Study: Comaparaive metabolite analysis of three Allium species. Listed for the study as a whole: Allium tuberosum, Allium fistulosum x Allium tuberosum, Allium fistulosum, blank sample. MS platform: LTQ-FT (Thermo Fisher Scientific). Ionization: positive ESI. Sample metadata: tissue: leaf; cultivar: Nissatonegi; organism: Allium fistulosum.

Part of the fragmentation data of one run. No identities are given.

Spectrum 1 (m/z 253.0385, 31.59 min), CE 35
81.1040 8
83.0197 3
111.1257 9
113.1091 7
119.0946 3
125.1434 6
144.8963 5
149.1612 4
151.1413 52
160.8890 4
169.2138 5
179.1607 6
182.1687 5
183.0151 17
191.0685 5
193.0499 4
195.1605 5
197.1768 35
199.2535 8
205.2332 4
206.7641 16
208.1445 4
209.0772 12
210.9315 22
212.0481 59
216.0678 5
217.1815 41
221.2131 11
223.2258 11
225.2191 41
232.2470 14
235.1864 100
236.8501 86
238.9494 5
243.0069 4
243.8904 4

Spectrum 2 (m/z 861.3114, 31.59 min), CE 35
319.2169 6
349.4091 6
373.4464 5
429.3771 4
485.2591 13
487.0099 6
509.0336 13
539.2742 3
556.7728 7
577.1168 6
583.4939 5
620.3253 10
649.2576 5
678.5005 4
692.8582 4
695.1258 7
704.6332 2
731.9504 6
739.5222 3
741.2883 24
742.3458 15
772.3483 5
796.7983 14
814.8729 11
820.4813 10
823.8497 4
829.5120 100
833.9957 15
842.4644 21
843.1381 27

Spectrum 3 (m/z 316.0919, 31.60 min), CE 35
114.0054 6
114.9497 5
148.0094 13
160.1309 9
162.0591 10
204.0583 11
206.9040 8
226.9615 17
230.0807 14
238.2266 7
239.1736 23
241.9864 13
244.1195 6
251.9821 5
255.1718 6
258.0149 9
260.9542 100
264.7269 13
270.3124 23
271.2106 11
273.0737 90
275.0289 70
279.1067 8
280.6933 13
283.3387 7
285.9703 21
286.8772 8
288.1091 56
292.7601 14
294.2034 6
297.3172 56
298.1008 71
298.8594 5
300.0007 23
301.0372 14
307.0590 5

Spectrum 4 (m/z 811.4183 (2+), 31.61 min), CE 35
308.2325 2
665.7695 4
666.3831 6
667.0331 2
680.0981 49
680.9924 11
722.5177 5
723.1653 7
723.9092 2
727.6661 4
728.4848 3
736.6083 100
737.4743 21
788.1274 19
789.1935 6
793.1943 5
793.9478 4
801.8843 8
994.4686 5
995.5817 2
1065.4971 8
1066.5178 4
1164.5247 17
1165.5681 13
1166.5212 5
1221.5466 6
1222.6422 4
1223.6528 2

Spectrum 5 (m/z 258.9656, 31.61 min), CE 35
185.0051 3
217.8892 100
230.9937 2
241.1669 4
250.1557 16

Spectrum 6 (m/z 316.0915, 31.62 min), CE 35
161.1655 16
164.1624 11
189.2096 14
204.1515 9
215.1200 13
217.0521 7
218.0350 5
221.2411 6
225.1807 7
227.1656 9
230.9416 6
236.0861 6
238.1947 12
244.1418 10
249.9442 7
252.2864 4
253.1037 5
260.0054 9
260.9424 29
267.1925 4
270.0278 23
272.1917 23
273.1219 57
277.2102 5
279.0524 6
279.9543 12
281.9601 10
284.2689 10
286.2748 36
287.8420 59
293.3443 11
297.7104 100
301.1335 19
306.7868 71
308.0900 9
313.0696 8

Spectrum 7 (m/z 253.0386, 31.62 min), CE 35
93.0899 3
97.0896 6
99.0938 4
107.0749 3
113.1526 12
129.0788 3
141.1389 3
144.9770 5
151.1422 26
155.1644 6
163.1249 4
165.0947 4
167.2053 3
169.2198 4
179.0352 4
189.2272 5
191.1346 3
197.0419 18
207.2172 18
208.0735 13
209.0951 13
211.0443 23
212.0160 40
215.0599 4
217.1728 22
222.2748 3
223.2779 7
225.1615 7
230.0380 3
231.9941 5
232.9239 4
235.1779 100
237.0287 50
237.9703 3
243.8378 11
244.9158 13

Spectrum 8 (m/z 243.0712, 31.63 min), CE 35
101.1244 3
131.1165 2
132.9944 4
142.8120 5
145.1363 12
147.1218 4
153.1511 6
154.0305 2
173.2009 13
183.0038 5
186.9145 14
197.1004 11
199.1894 10
201.8962 100
203.0222 9
205.0546 3
206.9766 6
208.9150 8
211.1065 12
212.1610 18
215.2024 19
218.9350 14
221.1017 10
222.0062 32
223.8820 5
225.1305 73
226.0857 2
228.2061 4
230.2417 5
230.9520 19
233.8279 4
235.0584 33

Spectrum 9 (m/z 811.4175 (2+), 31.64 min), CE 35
308.2693 3
456.2034 2
666.1342 11
679.7958 28
680.4951 35
681.4166 3
722.3546 6
723.0312 10
727.9006 6
736.5851 100
737.5511 21
788.1412 19
789.1216 4
792.8974 3
793.6479 7
794.4884 3
801.7288 8
994.4722 4
995.5000 2
1065.4656 6
1066.4504 3
1164.5129 16
1165.6005 11
1166.5400 4
1221.5579 7
1222.6588 4
1223.6821 3

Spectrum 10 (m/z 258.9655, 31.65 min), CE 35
173.9381 3
215.1782 3
217.2225 6
218.0471 13
223.1259 6
230.8990 5
239.1389 3
240.0471 3
241.1695 9
242.2529 4
243.1910 3
243.8251 2
249.9796 100

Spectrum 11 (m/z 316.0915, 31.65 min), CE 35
105.0539 11
128.8289 9
150.9159 10
172.1525 8
175.2079 8
177.1975 7
197.2368 14
199.0242 7
204.1845 13
212.1201 9
221.2072 5
227.0861 13
228.0082 6
231.1664 19
232.0239 5
239.0944 17
244.1324 21
245.1598 14
250.2964 7
251.2471 7
254.1636 18
260.7392 70
269.8858 31
272.1366 11
275.0282 76
279.1545 18
283.9885 20
288.0583 48
289.8988 9
290.9781 5
294.2776 9
296.9537 13
298.1734 100
301.0799 26
303.6711 17
311.1763 6

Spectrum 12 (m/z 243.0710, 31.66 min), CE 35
88.0476 4
95.1044 3
113.0587 4
121.0243 3
131.1734 5
149.0263 4
152.8952 3
157.1460 4
161.0195 3
173.0763 5
184.1038 3
197.2123 8
199.1452 7
202.0799 98
202.9545 10
207.2567 5
211.2262 11
214.1898 7
216.0423 2
217.8563 5
219.2092 9
220.1245 5
221.0679 5
222.2391 100
223.2153 3
225.2269 73
226.1491 3
227.0615 4
232.8275 3
233.8924 8
235.2931 62

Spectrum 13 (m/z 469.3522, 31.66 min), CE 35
247.2016 11
259.2301 5
285.3478 4
287.2865 4
307.1060 4
318.7215 4
321.0557 3
322.9782 3
337.3767 3
347.2711 8
355.0123 21
371.7503 5
377.1428 11
378.8841 20
382.2109 3
394.8754 5
397.1064 6
404.3413 4
404.9682 7
407.1225 5
411.6602 3
422.5109 8
423.3442 14
424.9100 88
425.9019 47
428.0047 11
432.8060 7
436.4190 4
442.1883 4
443.7122 6
451.0762 44
452.9228 100
453.9042 100
454.9982 13
458.3011 9
460.9493 5

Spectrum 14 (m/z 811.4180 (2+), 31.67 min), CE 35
308.1575 4
666.0986 13
666.8958 2
679.8282 25
680.4824 30
681.5704 3
722.3533 7
723.0363 12
727.6724 4
728.5585 4
736.5772 100
737.4950 27
788.1551 20
789.1546 5
793.1166 7
793.9907 5
801.7107 8
994.5164 4
1065.4766 6
1066.4500 4
1164.5344 19
1165.5813 13
1166.6682 4
1221.5801 8
1222.6205 4

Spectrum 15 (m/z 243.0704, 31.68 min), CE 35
133.0807 4
141.0085 3
141.9375 2
143.1525 3
145.0022 15
158.0275 4
159.1982 8
164.8069 5
166.1422 3
168.9888 14
170.8663 4
181.2035 2
189.0430 3
195.0358 8
197.2145 8
198.2349 2
199.0023 7
200.1796 2
201.9099 100
202.8811 10
212.1808 4
214.0645 2
215.1297 12
216.0852 7
219.2119 9
221.9931 55
224.1380 8
225.1770 56
226.1182 8
228.8707 12
230.9493 6
234.7791 62

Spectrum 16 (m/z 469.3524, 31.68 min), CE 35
187.1151 3
206.9243 3
218.1075 4
247.0607 4
336.9901 4
337.9774 7
338.9900 6
346.4205 3
352.9493 18
354.0059 5
355.0919 12
357.9060 4
363.2197 4
364.1495 3
371.2253 6
377.1454 12
379.0326 9
388.8254 6
392.3679 3
403.7966 5
404.6721 8
409.6664 3
413.2030 4
416.4518 4
417.4864 5
423.0434 14
424.9260 77
426.1012 29
427.2051 8
428.1581 10
442.2043 3
451.1773 44
452.3907 33
453.0171 100
454.0175 67
454.9064 8

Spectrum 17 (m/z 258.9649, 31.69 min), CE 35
145.0717 4
148.9833 3
157.1574 3
159.0894 3
185.0149 10
203.1501 11
205.2309 3
215.0969 9
217.9635 66
219.0237 3
223.2078 7
224.2001 2
227.0856 11
230.9741 8
236.0982 3
238.1738 3
239.1194 6
240.1475 18
241.2170 40
249.9878 100

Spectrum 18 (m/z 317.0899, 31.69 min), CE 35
113.0558 9
147.0250 9
151.1713 14
188.1346 8
207.1530 13
216.2507 11
229.1525 19
232.1094 8
233.2509 11
236.7623 8
243.1136 12
253.2255 7
255.3046 13
256.2598 25
261.0174 95
262.1534 11
271.2925 60
272.8232 50
273.9954 8
275.9932 69
276.9449 9
280.0833 18
280.9788 28
283.0018 7
284.9742 29
288.1080 10
291.0199 6
293.2002 17
293.8361 8
296.0087 16
298.3458 100
299.2120 90
301.0540 17
304.2184 13
309.0009 9
309.8536 24

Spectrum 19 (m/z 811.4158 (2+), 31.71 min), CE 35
308.2967 2
439.2017 2
456.2358 2
666.0552 13
680.1168 51
681.0991 14
722.6484 13
727.8149 4
736.6097 100
737.5494 13
788.0656 16
789.0973 4
793.1360 7
793.9936 6
801.6561 5
994.4983 4
1065.5232 7
1066.5493 3
1164.5046 15
1165.5354 11
1166.5376 3
1221.5490 5
1222.5955 4

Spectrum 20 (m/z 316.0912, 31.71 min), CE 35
113.9730 9
135.0861 3
150.9292 5
169.9837 9
184.1546 5
200.0156 9
207.9967 4
231.2761 6
232.9687 3
237.2890 4
240.2447 11
241.9842 7
246.0327 18
249.1156 10
250.9654 5
261.0335 100
270.9988 3
272.0802 20
273.1360 28
275.0333 48
277.0721 6
279.1895 35
279.9277 3
281.2419 6
284.0983 4
285.1733 4
288.1543 27
289.1359 8
290.1062 4
292.8952 15
295.1967 23
297.2955 24
298.2585 45
300.1507 23
305.9084 13
307.2651 11

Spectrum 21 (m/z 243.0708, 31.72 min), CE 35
70.9247 3
77.0200 6
88.1009 3
98.8562 4
108.8896 8
119.1581 7
136.8348 6
145.0502 9
147.1556 14
149.0340 7
152.9910 3
163.1534 3
168.0591 3
169.1366 8
169.9042 2
185.1808 8
186.2300 13
189.1588 2
196.8465 10
199.2147 19
202.0758 60
203.1088 18
205.1191 4
206.0848 11
211.1562 10
212.1277 6
213.0606 4
220.2392 5
220.9444 19
222.1330 43
222.7756 5
225.1179 100
227.2761 10
230.7774 36
234.9675 20
239.2269 3

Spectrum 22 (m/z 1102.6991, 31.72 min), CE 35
339.1949 8
340.2955 5
372.1609 3
391.2568 3
485.4662 21
486.2798 20
487.2963 6
504.2175 3
505.4199 3
515.4477 2
536.3879 5
598.1384 3
607.4166 10
608.4799 8
637.4261 2
638.4107 3
647.3171 26
648.2761 25
665.3057 82
666.3607 100
745.3007 4
746.2664 6
834.3219 4
835.2709 3
874.6362 2
891.5199 6
892.3965 13
893.3453 8
971.5674 7
989.5221 8
1043.6954 7
1044.4854 25
1057.7192 4
1074.3475 6
1083.4902 11
1084.6678 48

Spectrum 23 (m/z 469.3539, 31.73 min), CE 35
173.1660 4
189.0850 3
225.2637 4
247.0966 8
288.1787 5
294.9325 5
297.0181 3
305.9200 9
325.2251 6
333.8865 4
338.0109 5
338.9996 9
353.2648 6
355.0607 14
356.0544 5
377.2885 5
382.1982 5
397.0816 5
408.6925 5
413.9924 8
422.9781 9
423.9460 3
424.9680 45
426.0346 37
426.9600 5
428.1003 4
433.3830 5
441.1632 4
442.0948 6
445.8034 8
450.9676 7
452.9530 100
454.0229 60
454.9659 11
464.7513 4
466.8900 4

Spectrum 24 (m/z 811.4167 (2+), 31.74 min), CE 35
308.1443 3
538.2636 2
666.0989 12
679.7983 31
680.5187 32
722.5976 11
723.5837 3
727.9210 7
736.5703 100
737.4977 21
787.8329 12
788.6223 14
793.1894 7
793.9075 4
794.5389 2
801.5667 4
994.4948 4
1065.5095 9
1066.5201 5
1164.5145 18
1165.5642 11
1166.4963 4
1221.5753 7
1222.5872 5

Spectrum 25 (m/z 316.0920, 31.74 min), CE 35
114.0799 6
122.0925 5
189.0025 5
199.0627 5
200.1122 4
215.1042 6
216.2533 13
217.0470 8
219.1150 6
222.0381 5
224.1779 14
226.9756 15
236.2935 4
258.1679 8
259.0080 5
259.7435 18
260.9671 100
262.1265 11
269.1654 5
270.0530 12
272.2620 30
272.8815 26
274.1025 44
274.9896 48
279.2648 5
282.0273 14
284.6914 18
288.2638 41
296.3553 11
297.2374 20
298.2035 96
300.0260 41
302.1064 8
304.7723 8
306.3681 6
307.0342 11

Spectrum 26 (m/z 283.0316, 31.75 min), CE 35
251.0045 5
265.1891 4
266.0676 17
267.0543 100
268.0125 3

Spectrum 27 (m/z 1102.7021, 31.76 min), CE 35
339.0722 8
340.1764 5
357.2089 2
372.2565 4
391.2722 4
485.2522 31
486.2539 21
487.3143 4
504.2922 6
505.1319 4
515.4847 2
535.2753 4
536.0044 4
598.3826 3
607.1541 11
608.3322 7
619.3880 4
637.5304 3
647.2896 25
648.3688 26
665.2744 100
666.2219 94
746.3690 4
779.6012 3
833.7428 3
835.4916 4
876.4236 4
891.4182 5
892.4375 15
893.4213 4
971.4467 5
989.5482 6
1044.3098 40
1074.6094 3
1083.8113 11
1084.7036 43

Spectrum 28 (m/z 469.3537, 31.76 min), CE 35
216.8636 3
227.0010 3
247.1357 20
284.0816 3
304.2237 4
316.3878 3
320.3329 4
321.0703 3
327.0818 4
353.1968 13
354.2922 3
355.1781 12
364.0854 4
371.1494 3
377.0305 4
379.0952 14
381.1452 3
395.0288 6
401.1980 3
409.1972 6
410.0810 4
421.9068 4
423.1577 4
424.9615 62
426.0518 22
427.9201 9
432.8866 3
436.2302 3
439.3293 4
442.0662 6
444.9263 3
451.0273 44
452.9463 100
454.0243 55
454.9283 4
455.9023 3

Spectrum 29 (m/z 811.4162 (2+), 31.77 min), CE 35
308.2030 3
666.0919 12
666.9284 2
671.6054 2
679.8082 22
680.5451 31
681.4011 3
722.6232 15
723.4517 3
727.6564 4
728.5795 2
736.5821 100
737.5124 22
788.0680 14
788.9157 4
792.8591 2
793.6531 8
801.6778 6
994.4626 4
995.4493 3
1065.4867 7
1066.5475 4
1164.5841 18
1165.5746 9
1166.5742 3
1221.5558 6
1222.6311 4

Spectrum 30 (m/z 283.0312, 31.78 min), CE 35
247.2983 2
251.0164 8
265.2528 4
266.0708 20
267.0304 100
268.0829 3

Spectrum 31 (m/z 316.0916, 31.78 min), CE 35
96.0268 11
133.1669 7
177.1346 14
219.1069 10
221.0805 6
240.1036 31
241.9764 5
252.9348 10
260.9589 61
265.1282 7
268.0156 6
269.2726 17
270.0801 10
270.8819 7
272.1706 13
273.1660 38
274.2140 15
275.0488 39
277.9508 6
278.8260 35
280.2119 22
282.8849 10
284.1683 13
288.1119 13
288.8652 5
293.7546 14
294.8677 11
296.1292 14
297.3170 93
298.2847 100
300.6722 27
301.3135 8
302.1728 13
304.0869 15
307.0377 30
308.1920 9

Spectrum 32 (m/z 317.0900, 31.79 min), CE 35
109.0584 10
160.1184 5
176.1262 6
187.1030 11
196.2402 12
212.0981 9
213.1818 14
222.9697 8
225.2061 9
227.0230 10
229.2180 9
238.0649 6
241.0738 5
242.8506 21
252.9346 23
254.1510 8
255.1770 5
257.3214 7
258.3106 13
260.8240 43
262.0221 22
271.1575 100
272.0206 10
273.0226 13
274.0255 25
275.8603 15
293.3359 16
297.1542 6
298.2752 95
299.1733 55
300.1442 15
301.0482 13
303.2471 5
305.8182 6
307.7060 21
309.0232 9

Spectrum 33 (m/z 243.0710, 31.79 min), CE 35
70.9366 5
88.0338 3
111.0616 11
112.9892 4
152.0907 2
152.8379 4
155.0460 3
158.1228 8
169.0499 4
183.0010 7
187.1377 8
193.0703 8
196.1088 4
197.0290 23
202.0062 90
202.9864 30
207.0835 32
209.0491 5
211.1575 2
211.9952 15
215.1092 16
216.1416 2
221.9661 100
222.9444 14
223.9743 8
225.0319 79
233.9019 24
234.9864 47
235.7817 34

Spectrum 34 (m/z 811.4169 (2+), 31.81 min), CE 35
308.1532 2
666.0925 12
667.0627 3
679.8442 27
680.5327 26
681.4959 2
722.6733 14
723.6218 3
727.6929 5
728.5765 2
736.6254 100
737.5395 14
788.1230 20
788.9517 3
792.7931 3
793.6442 8
801.6900 7
994.4068 4
1065.4255 6
1066.4547 4
1164.5310 16
1165.5482 9
1221.5258 5
1222.6047 5

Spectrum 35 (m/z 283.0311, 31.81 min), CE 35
218.8784 3
247.1774 3
251.0766 6
265.3194 6
266.1798 17
267.0291 100
268.0582 3

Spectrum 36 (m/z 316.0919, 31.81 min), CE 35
95.0880 5
113.1393 10
114.0915 5
131.9180 26
133.0189 9
189.1284 5
191.0318 4
192.0318 8
196.9321 4
211.1415 7
225.1767 12
238.2802 9
245.2812 9
249.1627 5
250.2187 17
251.9586 5
256.0307 9
258.2046 8
261.0808 24
267.7731 20
270.1586 23
271.1179 4
271.9812 11
273.0905 26
274.2121 21
275.0636 53
279.2778 34
280.2074 10
286.7140 12
287.8802 29
291.6893 4
294.8165 5
297.2396 100
298.3470 91
301.0969 17
308.8925 8

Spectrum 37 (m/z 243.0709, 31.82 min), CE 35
76.9676 5
95.0673 4
101.1297 2
111.1389 3
123.1369 3
125.9249 5
133.0215 2
149.1507 7
155.1779 4
159.0402 8
161.0328 3
169.1224 8
183.2279 4
184.9664 13
186.1820 13
195.8340 3
197.0626 11
198.2191 2
198.9985 8
199.9703 4
202.0172 41
203.0202 13
207.0828 7
215.2297 21
217.1337 4
222.2284 68
225.1823 80
226.1878 12
234.0329 5
235.2151 100

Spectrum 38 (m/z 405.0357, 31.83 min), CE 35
117.1590 5
127.1482 4
129.0256 16
131.1419 3
139.1503 4
145.0980 54
146.9471 9
168.9982 13
176.9931 33
178.9830 5
187.1359 15
203.0568 79
208.8038 9
217.0143 4
218.9465 40
235.0444 17
236.8997 10
251.1547 4
274.7166 6
281.2138 3
283.9679 4
286.2904 5
308.7311 4
312.2285 3
314.9568 100
316.6689 6
360.9234 3
362.0159 9
374.2311 6
381.8164 7
384.8641 15
386.3327 20
387.2992 7
389.0439 8
390.0577 3
396.2098 24

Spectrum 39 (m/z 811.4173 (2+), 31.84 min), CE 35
308.2723 2
538.3367 2
666.0480 14
666.9257 3
671.4380 2
679.8072 30
680.6469 34
722.3773 5
723.1771 10
727.5472 5
728.4055 2
736.5443 100
737.4899 20
787.8704 8
788.4803 14
793.2696 7
794.1413 5
801.4391 3
802.0901 6
994.4280 5
995.5500 2
1065.5160 6
1066.5055 3
1164.5145 17
1165.5154 10
1166.6470 2
1221.5667 7
1222.6069 5

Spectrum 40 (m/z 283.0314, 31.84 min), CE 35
251.0513 6
266.2734 18
267.1000 100
268.0641 3
